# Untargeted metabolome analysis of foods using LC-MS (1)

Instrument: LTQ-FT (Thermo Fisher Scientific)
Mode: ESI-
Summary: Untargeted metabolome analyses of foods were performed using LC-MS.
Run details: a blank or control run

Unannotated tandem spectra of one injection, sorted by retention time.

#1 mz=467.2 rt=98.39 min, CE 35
[
• 423.3/22
• 449.4/999
• 450.3/282
• 451.4/43
]

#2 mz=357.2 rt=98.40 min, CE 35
[
• 173.1/37
• 185.2/77
• 187.0/52
• 199.0/61
• 201.1/56
• 229.1/31
• 323.4/37
• 339.3/999
• 341.3/313
• 357.0/47
]

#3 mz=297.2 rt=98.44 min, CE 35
[
• 183.0/482
• 184.0/109
• 213.3/26
• 225.3/51
• 233.2/57
• 237.3/39
• 253.4/999
• 261.9/25
• 279.3/650
• 297.3/29
]

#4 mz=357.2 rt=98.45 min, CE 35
[
• 171.2/67
• 187.1/44
• 201.1/51
• 209.0/37
• 263.3/42
• 297.3/40
• 313.3/77
• 325.5/36
• 339.3/999
• 341.3/405
]

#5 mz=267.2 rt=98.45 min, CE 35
[
• 211.2/36
• 223.2/57
• 225.2/28
• 237.1/23
• 239.2/48
• 249.3/999
]

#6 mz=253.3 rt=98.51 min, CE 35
[
• 92.9/53
• 141.2/63
• 181.0/88
• 187.2/36
• 197.1/189
• 209.2/347
• 225.4/671
• 235.3/580
• 235.9/70
• 237.3/999
]

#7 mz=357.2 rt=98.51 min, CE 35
[
• 173.2/40
• 187.2/29
• 263.3/56
• 285.2/22
• 295.5/26
• 297.4/36
• 311.2/23
• 313.2/28
• 339.2/999
• 341.3/226
]

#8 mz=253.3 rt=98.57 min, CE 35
[
• 113.1/89
• 185.2/38
• 197.1/82
• 209.3/341
• 211.3/140
• 223.3/42
• 225.2/626
• 235.2/492
• 237.3/999
• 249.4/46
]

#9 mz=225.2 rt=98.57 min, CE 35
[
• 181.1/48
• 183.1/28
• 197.1/139
• 207.1/999
• 209.1/383
]

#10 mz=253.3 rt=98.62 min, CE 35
[
• 99.0/73
• 141.3/77
• 181.1/69
• 209.3/274
• 225.2/848
• 235.2/750
• 236.6/208
• 237.3/999
• 239.1/76
• 249.4/73
]

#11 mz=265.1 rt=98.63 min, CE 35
[
• 96.9/999
• 153.4/38
• 197.4/37
• 203.1/56
• 221.3/33
• 223.2/38
• 237.3/54
• 246.9/174
• 247.5/54
• 265.4/42
]

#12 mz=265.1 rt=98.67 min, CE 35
[
• 96.9/999
• 139.1/21
• 197.2/48
• 209.0/29
• 217.2/43
• 221.0/54
• 223.2/37
• 247.1/221
]

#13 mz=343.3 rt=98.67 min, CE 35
[
• 227.2/33
• 281.3/33
• 293.7/41
• 298.6/42
• 311.4/70
• 312.4/21
• 325.3/999
• 326.1/45
• 327.3/52
• 343.4/32
]

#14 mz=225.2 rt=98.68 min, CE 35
[
• 197.2/174
• 207.1/999
• 209.1/305
]

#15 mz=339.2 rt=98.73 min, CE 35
[
• 170.1/72
• 183.0/885
• 184.1/189
• 197.0/83
• 271.4/63
• 275.3/59
• 295.3/63
• 321.3/999
• 323.3/83
• 339.4/85
]

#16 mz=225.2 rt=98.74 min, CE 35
[
• 169.1/34
• 181.2/65
• 197.1/183
• 207.1/999
• 209.1/360
• 210.1/21
]

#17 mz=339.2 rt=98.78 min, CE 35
[
• 170.0/67
• 183.0/977
• 183.9/100
• 197.0/119
• 239.2/50
• 295.1/85
• 311.2/80
• 321.3/999
• 323.2/87
• 339.2/47
]

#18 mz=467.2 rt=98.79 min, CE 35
[
• 423.4/43
• 448.8/95
• 449.4/999
• 450.3/382
• 451.4/32
• 452.5/42
]

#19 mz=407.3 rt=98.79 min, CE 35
[
• 389.4/222
• 390.4/999
]

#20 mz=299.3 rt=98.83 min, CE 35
[
• 185.0/107
• 225.2/149
• 227.3/99
• 253.3/628
• 254.2/236
• 255.4/332
• 263.4/137
• 280.4/192
• 281.3/999
• 283.0/138
]

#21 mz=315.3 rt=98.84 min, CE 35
[
• 198.6/39
• 221.1/23
• 225.5/27
• 239.3/23
• 253.3/999
• 271.2/39
• 281.3/40
• 297.3/809
• 299.2/42
]

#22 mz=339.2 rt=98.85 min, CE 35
[
• 169.9/83
• 183.0/974
• 183.9/102
• 197.0/48
• 239.0/31
• 275.2/57
• 295.3/109
• 321.3/999
• 323.4/104
• 339.3/74
]

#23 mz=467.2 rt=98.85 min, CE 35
[
• 449.3/999
• 450.4/269
• 451.4/36
]

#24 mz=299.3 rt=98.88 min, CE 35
[
• 185.1/62
• 227.2/149
• 253.3/759
• 254.3/271
• 255.4/330
• 263.2/239
• 280.3/129
• 281.3/999
• 282.3/94
• 283.1/76
]

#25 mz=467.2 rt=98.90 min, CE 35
[
• 449.3/999
• 450.3/279
• 451.4/34
• 452.4/24
]

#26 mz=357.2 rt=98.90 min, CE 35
[
• 203.1/20
• 313.2/35
• 321.3/26
• 323.4/20
• 339.2/999
• 341.2/237
]

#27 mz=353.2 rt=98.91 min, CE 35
[
• 259.3/117
• 281.3/50
• 285.4/56
• 292.4/86
• 293.2/44
• 307.2/63
• 309.3/154
• 317.3/57
• 335.3/999
• 337.3/265
]

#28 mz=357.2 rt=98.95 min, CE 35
[
• 185.1/54
• 201.0/31
• 263.3/47
• 285.3/26
• 299.1/35
• 313.2/30
• 321.3/31
• 325.3/22
• 339.3/999
• 341.3/215
]

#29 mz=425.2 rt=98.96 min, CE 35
[
• 317.4/118
• 353.3/195
• 363.3/289
• 367.3/145
• 381.3/485
• 387.1/110
• 389.3/320
• 395.6/146
• 406.7/654
• 407.5/999
]

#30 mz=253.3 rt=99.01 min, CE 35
[
• 176.8/45
• 195.2/75
• 196.0/40
• 209.1/183
• 210.9/40
• 223.2/49
• 225.3/867
• 235.1/676
• 237.3/999
• 238.2/97
]

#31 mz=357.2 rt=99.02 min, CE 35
[
• 157.1/40
• 169.1/28
• 186.9/53
• 263.2/27
• 295.2/48
• 313.3/52
• 321.3/37
• 323.4/32
• 339.3/999
• 341.3/292
]

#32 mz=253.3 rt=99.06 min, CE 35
[
• 141.1/103
• 157.1/57
• 195.1/50
• 209.3/483
• 210.3/46
• 223.3/107
• 225.3/623
• 227.1/58
• 235.3/460
• 237.3/999
]

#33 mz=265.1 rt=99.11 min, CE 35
[
• 79.5/23
• 96.9/999
• 123.9/26
• 221.1/52
• 223.3/51
• 237.3/42
• 247.1/75
]

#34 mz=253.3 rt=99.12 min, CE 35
[
• 171.2/68
• 195.1/60
• 197.0/92
• 209.2/291
• 211.0/75
• 223.3/51
• 225.2/999
• 235.1/897
• 237.2/970
• 237.9/151
]

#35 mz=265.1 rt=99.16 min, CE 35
[
• 96.9/999
• 221.2/25
• 247.1/53
]

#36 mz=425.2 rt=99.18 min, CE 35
[
• 295.3/145
• 327.2/127
• 347.4/105
• 353.5/149
• 363.2/268
• 379.4/199
• 381.3/426
• 389.2/298
• 406.7/187
• 407.4/999
]

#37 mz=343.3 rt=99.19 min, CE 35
[
• 227.2/45
• 255.2/84
• 281.2/92
• 297.4/58
• 299.4/145
• 307.3/62
• 311.3/98
• 325.3/999
• 326.3/44
• 327.4/79
]

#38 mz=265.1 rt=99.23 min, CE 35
[
• 96.9/999
• 221.1/24
• 247.1/67
• 265.2/21
]

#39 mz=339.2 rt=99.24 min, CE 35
[
• 170.0/105
• 183.0/999
• 184.1/150
• 197.1/160
• 271.4/92
• 275.3/108
• 295.2/227
• 321.3/973
• 323.4/197
• 339.4/73
]

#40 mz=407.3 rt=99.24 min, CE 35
[
• 389.3/549
• 390.4/999
]

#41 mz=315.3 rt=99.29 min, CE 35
[
• 225.2/33
• 253.3/999
• 271.0/34
• 297.3/881
• 298.2/21
]

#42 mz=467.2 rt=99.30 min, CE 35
[
• 448.7/95
• 449.4/999
• 450.3/308
• 451.4/44
]

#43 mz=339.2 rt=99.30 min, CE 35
[
• 183.0/960
• 184.0/77
• 197.1/135
• 225.1/55
• 271.1/61
• 275.4/54
• 295.4/65
• 321.3/999
• 323.3/110
• 339.3/91
]

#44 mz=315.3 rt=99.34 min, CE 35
[
• 253.2/999
• 255.2/27
• 257.0/31
• 271.1/63
• 297.2/690
]

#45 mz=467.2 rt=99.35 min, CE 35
[
• 449.3/999
• 450.4/280
• 451.4/37
]

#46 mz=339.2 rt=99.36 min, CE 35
[
• 170.0/61
• 183.1/894
• 184.1/134
• 197.1/86
• 239.0/45
• 295.2/87
• 311.4/50
• 321.3/999
• 323.4/82
• 339.3/98
]

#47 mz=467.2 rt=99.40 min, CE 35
[
• 449.3/999
• 450.3/275
• 451.4/35
]

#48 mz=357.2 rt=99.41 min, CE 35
[
• 170.9/39
• 187.1/24
• 263.3/96
• 299.2/34
• 315.4/25
• 339.4/999
• 341.3/266
]

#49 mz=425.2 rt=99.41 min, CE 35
[
• 229.3/178
• 353.5/112
• 357.1/150
• 363.0/135
• 363.6/237
• 365.4/121
• 379.4/158
• 381.3/352
• 406.8/123
• 407.5/999
]

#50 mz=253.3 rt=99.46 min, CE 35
[
• 113.1/94
• 181.2/144
• 193.2/150
• 197.2/92
• 209.2/232
• 211.2/67
• 223.4/125
• 225.2/811
• 235.2/668
• 237.3/999
]

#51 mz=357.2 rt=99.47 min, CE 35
[
• 171.1/39
• 173.0/32
• 185.2/25
• 199.2/33
• 263.2/48
• 283.3/29
• 313.2/31
• 323.5/28
• 339.3/999
• 341.3/202
]

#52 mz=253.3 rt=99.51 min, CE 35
[
• 83.3/22
• 127.3/22
• 141.1/34
• 155.1/22
• 209.2/192
• 223.4/24
• 225.3/567
• 231.3/62
• 235.1/413
• 237.2/999
]

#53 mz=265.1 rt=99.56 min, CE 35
[
• 96.8/999
• 247.2/43
]

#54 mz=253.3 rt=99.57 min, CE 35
[
• 159.3/79
• 169.2/52
• 195.2/64
• 209.2/200
• 210.3/52
• 211.2/58
• 223.3/63
• 225.2/999
• 235.2/667
• 237.3/880
]

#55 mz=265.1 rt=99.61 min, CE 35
[
• 96.9/999
• 220.9/32
• 237.2/21
• 246.9/28
• 265.0/23
]

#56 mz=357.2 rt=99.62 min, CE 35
[
• 173.1/25
• 263.3/47
• 315.3/22
• 328.3/21
• 339.3/999
• 341.3/151
]

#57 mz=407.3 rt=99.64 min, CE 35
[
• 389.3/363
• 390.4/999
]

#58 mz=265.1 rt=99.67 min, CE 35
[
• 96.8/999
• 221.0/30
• 247.2/60
• 265.4/21
]

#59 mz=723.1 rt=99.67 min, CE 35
[
• 297.2/999
• 299.1/968
• 372.5/812
• 373.3/540
• 509.4/606
• 677.2/585
• 678.1/479
• 684.3/598
• 687.1/941
• 704.6/609
]

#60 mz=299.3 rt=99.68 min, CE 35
[
• 225.5/169
• 253.3/630
• 254.3/252
• 263.3/175
• 264.4/131
• 281.2/999
• 282.3/534
• 283.1/219
• 284.2/170
• 285.1/121
]

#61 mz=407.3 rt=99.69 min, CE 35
[
• 389.4/597
• 390.4/999
]

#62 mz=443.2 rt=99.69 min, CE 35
[
• 293.2/85
• 337.4/140
• 353.1/250
• 357.7/117
• 387.5/999
• 388.5/156
• 389.2/408
• 398.9/217
• 425.1/548
• 425.8/102
]

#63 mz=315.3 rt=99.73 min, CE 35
[
• 253.3/999
• 297.3/721
• 299.3/22
]

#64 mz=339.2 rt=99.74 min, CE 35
[
• 183.1/999
• 184.0/131
• 197.1/80
• 198.0/97
• 225.2/77
• 271.4/81
• 275.4/60
• 321.3/938
• 323.2/160
• 339.3/134
]

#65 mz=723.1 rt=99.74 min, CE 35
[
• 299.2/360
• 373.0/466
• 380.5/241
• 431.2/287
• 561.4/292
• 636.3/213
• 638.1/244
• 687.6/441
• 700.5/505
• 705.1/999
]

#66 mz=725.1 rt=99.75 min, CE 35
[
• 225.1/535
• 297.1/544
• 298.2/528
• 357.1/999
• 373.7/790
• 378.1/573
• 388.4/568
• 447.1/639
• 680.2/886
• 707.9/607
]

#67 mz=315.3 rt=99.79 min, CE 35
[
• 253.3/999
• 269.3/22
• 271.2/27
• 297.2/579
• 299.1/32
]

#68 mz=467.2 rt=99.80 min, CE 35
[
• 449.3/999
• 450.4/311
• 451.4/37
]

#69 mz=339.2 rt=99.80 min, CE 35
[
• 169.9/74
• 183.0/814
• 184.0/121
• 197.0/82
• 198.0/57
• 275.4/68
• 295.2/83
• 321.2/999
• 322.7/57
• 323.5/119
]

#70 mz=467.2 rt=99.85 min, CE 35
[
• 449.3/999
• 450.4/270
• 451.4/27
]

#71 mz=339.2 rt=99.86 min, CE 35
[
• 183.0/827
• 183.9/145
• 197.1/58
• 225.0/59
• 239.3/47
• 275.2/62
• 295.2/75
• 321.3/999
• 323.3/115
• 339.3/68
]

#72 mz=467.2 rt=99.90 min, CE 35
[
• 449.3/999
• 450.3/353
• 451.4/51
]

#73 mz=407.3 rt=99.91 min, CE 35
[
• 389.3/291
• 390.4/999
]

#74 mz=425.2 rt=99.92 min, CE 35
[
• 141.8/118
• 223.2/81
• 306.1/107
• 363.5/133
• 373.1/77
• 381.0/124
• 389.6/152
• 395.3/98
• 407.3/999
• 408.2/169
]

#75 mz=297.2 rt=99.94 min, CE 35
[
• 183.1/362
• 184.0/99
• 197.2/21
• 225.2/152
• 233.3/45
• 237.5/27
• 239.3/21
• 253.3/999
• 279.3/530
• 297.2/53
]

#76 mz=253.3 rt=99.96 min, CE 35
[
• 82.8/29
• 113.2/60
• 142.1/33
• 197.3/60
• 209.2/352
• 210.3/46
• 212.9/34
• 225.3/499
• 235.3/377
• 237.3/999
]

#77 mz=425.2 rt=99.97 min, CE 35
[
• 236.3/195
• 237.3/178
• 327.4/524
• 352.0/198
• 363.3/539
• 365.4/285
• 379.2/611
• 381.5/605
• 389.4/195
• 407.3/999
]

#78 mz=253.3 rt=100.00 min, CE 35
[
• 84.9/50
• 191.1/63
• 195.2/37
• 209.2/381
• 210.2/63
• 211.2/70
• 223.2/46
• 225.3/999
• 235.2/651
• 237.3/996
]

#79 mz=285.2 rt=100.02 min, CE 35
[
• 223.3/34
• 225.1/34
• 239.2/71
• 241.2/65
• 243.4/26
• 267.1/999
• 268.0/167
• 269.3/57
]

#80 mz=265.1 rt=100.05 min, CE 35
[
• 96.8/999
• 247.2/47
]

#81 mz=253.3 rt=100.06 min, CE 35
[
• 141.0/51
• 185.0/36
• 191.2/38
• 192.9/34
• 209.0/176
• 223.2/65
• 225.3/536
• 232.0/50
• 235.3/297
• 237.2/999
]

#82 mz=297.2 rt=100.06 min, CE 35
[
• 183.0/459
• 184.1/81
• 197.1/29
• 212.1/29
• 225.2/141
• 237.4/31
• 252.7/81
• 253.3/999
• 279.3/551
• 297.2/44
]

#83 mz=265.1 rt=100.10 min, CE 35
[
• 96.9/999
• 247.3/23
• 265.3/27
]

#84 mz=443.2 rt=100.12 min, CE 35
[
• 339.4/137
• 353.4/292
• 369.9/122
• 387.4/999
• 388.4/159
• 389.4/444
• 398.6/128
• 399.4/179
• 424.3/316
• 425.3/423
]

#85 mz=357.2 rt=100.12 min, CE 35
[
• 171.1/24
• 173.1/23
• 263.3/48
• 299.1/26
• 313.2/36
• 323.3/27
• 339.3/999
• 341.3/262
]

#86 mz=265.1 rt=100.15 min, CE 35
[
• 96.9/999
• 221.2/27
• 237.2/23
• 247.0/67
]

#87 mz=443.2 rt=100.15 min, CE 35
[
• 241.3/85
• 311.2/84
• 353.3/297
• 387.5/999
• 388.5/244
• 389.3/212
• 399.4/180
• 407.5/154
• 424.4/294
• 425.4/412
]

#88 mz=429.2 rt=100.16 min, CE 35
[
• 339.4/783
• 341.2/842
• 343.2/350
• 355.5/203
• 357.5/327
• 367.1/220
• 385.4/249
• 386.8/202
• 411.3/999
• 413.2/200
]

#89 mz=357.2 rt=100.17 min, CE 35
[
• 263.3/30
• 297.1/25
• 313.2/44
• 323.2/23
• 339.3/999
• 341.3/197
]

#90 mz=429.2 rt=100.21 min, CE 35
[
• 170.9/134
• 323.4/140
• 339.3/779
• 341.4/999
• 343.2/240
• 357.4/287
• 373.0/137
• 385.1/291
• 385.7/130
• 411.3/921
]

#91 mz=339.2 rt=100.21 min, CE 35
[
• 170.1/84
• 183.0/996
• 184.0/113
• 197.1/102
• 239.1/45
• 295.3/131
• 311.4/44
• 321.3/999
• 323.3/99
• 339.3/106
]

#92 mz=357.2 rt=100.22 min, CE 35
[
• 255.1/22
• 263.3/47
• 295.3/37
• 297.3/40
• 299.4/27
• 313.2/42
• 323.4/23
• 339.3/999
• 341.3/249
]

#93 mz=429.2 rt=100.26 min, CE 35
[
• 321.4/148
• 325.2/134
• 339.4/999
• 341.4/990
• 343.2/122
• 357.3/115
• 385.4/127
• 410.5/180
• 411.3/446
• 413.4/106
]

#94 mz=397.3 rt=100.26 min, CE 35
[
• 325.4/262
• 335.4/180
• 337.1/89
• 339.4/132
• 343.5/999
• 351.5/734
• 353.3/130
• 361.2/81
• 379.1/516
• 379.9/95
]

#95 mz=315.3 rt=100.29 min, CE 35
[
• 253.3/999
• 271.2/52
• 281.1/32
• 297.2/780
• 299.1/30
]

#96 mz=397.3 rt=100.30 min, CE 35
[
• 311.5/183
• 325.5/396
• 334.0/81
• 337.4/65
• 339.4/287
• 343.4/999
• 351.4/576
• 353.4/352
• 369.6/73
• 379.3/617
]

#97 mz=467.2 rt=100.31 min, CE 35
[
• 449.3/999
• 450.3/282
• 451.4/46
]

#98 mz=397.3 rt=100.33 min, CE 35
[
• 323.1/93
• 325.3/436
• 335.6/110
• 339.2/296
• 343.4/999
• 351.5/881
• 353.2/179
• 366.9/87
• 378.6/150
• 379.4/380
]

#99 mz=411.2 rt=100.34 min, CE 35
[
• 339.4/999
• 349.5/259
• 357.4/317
• 367.3/238
• 375.2/179
• 390.4/181
• 391.4/144
• 392.4/955
• 393.5/631
• 395.1/118
]

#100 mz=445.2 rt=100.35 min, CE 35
[
• 339.4/468
• 353.4/633
• 354.4/348
• 381.1/464
• 388.4/398
• 389.5/552
• 390.5/419
• 400.6/386
• 401.6/367
• 427.2/999
]

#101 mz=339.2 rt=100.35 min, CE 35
[
• 169.9/90
• 182.9/999
• 184.0/133
• 197.1/71
• 239.1/63
• 253.3/58
• 295.2/89
• 321.3/824
• 323.3/60
• 339.3/66
]

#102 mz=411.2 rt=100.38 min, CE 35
[
• 281.3/188
• 339.2/999
• 349.5/151
• 357.4/307
• 366.7/103
• 367.4/402
• 375.2/149
• 392.4/584
• 393.4/716
• 395.1/161
]

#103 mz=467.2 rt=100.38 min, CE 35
[
• 405.5/21
• 423.6/28
• 449.3/999
• 450.4/280
• 451.4/46
]

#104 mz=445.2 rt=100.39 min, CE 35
[
• 178.9/354
• 295.4/348
• 339.2/531
• 355.3/426
• 388.6/592
• 389.3/410
• 390.4/486
• 401.4/552
• 426.4/784
• 427.4/999
]

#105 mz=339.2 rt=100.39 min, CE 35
[
• 183.0/999
• 184.0/146
• 197.0/61
• 198.0/47
• 271.3/76
• 275.3/57
• 295.3/102
• 321.3/808
• 323.3/84
• 339.3/85
]

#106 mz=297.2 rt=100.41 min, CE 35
[
• 183.0/297
• 184.0/59
• 198.1/33
• 225.2/34
• 233.3/26
• 253.3/999
• 279.3/349
• 281.0/28
• 297.2/28
]

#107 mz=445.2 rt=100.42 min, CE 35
[
• 353.3/590
• 355.1/198
• 381.0/296
• 388.4/604
• 389.4/263
• 390.4/199
• 401.2/427
• 417.5/189
• 426.3/224
• 427.4/999
]

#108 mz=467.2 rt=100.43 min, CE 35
[
• 449.3/999
• 450.3/291
• 451.4/39
]

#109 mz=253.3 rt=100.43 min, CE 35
[
• 97.0/21
• 183.1/41
• 191.1/54
• 209.2/191
• 210.3/34
• 211.0/35
• 225.2/473
• 235.2/320
• 237.3/999
• 238.1/31
]

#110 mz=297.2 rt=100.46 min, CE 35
[
• 182.9/294
• 184.1/50
• 198.0/22
• 225.3/23
• 253.3/999
• 279.2/363
• 281.0/21
• 297.2/42
]

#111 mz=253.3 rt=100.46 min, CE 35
[
• 155.0/37
• 181.2/35
• 183.2/32
• 209.1/160
• 211.0/41
• 217.1/33
• 223.4/28
• 225.2/494
• 235.2/309
• 237.3/999
]

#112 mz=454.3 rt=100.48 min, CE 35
[
• 200.8/35
• 391.4/31
• 407.3/999
• 408.4/977
• 435.2/138
• 436.2/77
]

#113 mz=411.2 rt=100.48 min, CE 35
[
• 281.4/162
• 339.4/999
• 353.2/86
• 357.3/284
• 367.3/444
• 368.1/72
• 391.7/171
• 392.4/783
• 393.4/708
• 395.3/100
]

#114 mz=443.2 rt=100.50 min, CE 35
[
• 335.3/262
• 337.3/307
• 353.2/666
• 355.3/225
• 387.4/999
• 389.4/266
• 399.4/404
• 407.4/221
• 424.4/330
• 425.5/671
]

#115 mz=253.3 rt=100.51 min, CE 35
[
• 84.9/40
• 96.9/29
• 181.2/33
• 209.3/145
• 211.2/41
• 223.1/59
• 225.2/606
• 235.2/275
• 237.2/999
• 237.8/51
]

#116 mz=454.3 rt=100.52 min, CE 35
[
• 200.9/37
• 395.4/23
• 407.4/787
• 408.4/999
• 435.2/117
• 436.0/46
]

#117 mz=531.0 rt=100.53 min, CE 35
[
• 269.2/218
• 281.1/999
• 331.1/525
• 381.1/260
• 477.5/233
• 487.3/263
• 494.3/315
• 496.3/408
• 512.3/723
• 513.2/930
]

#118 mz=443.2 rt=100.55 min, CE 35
[
• 235.2/134
• 311.4/150
• 327.3/132
• 335.4/137
• 352.9/144
• 353.5/468
• 387.5/999
• 389.3/277
• 407.4/378
• 425.4/433
]
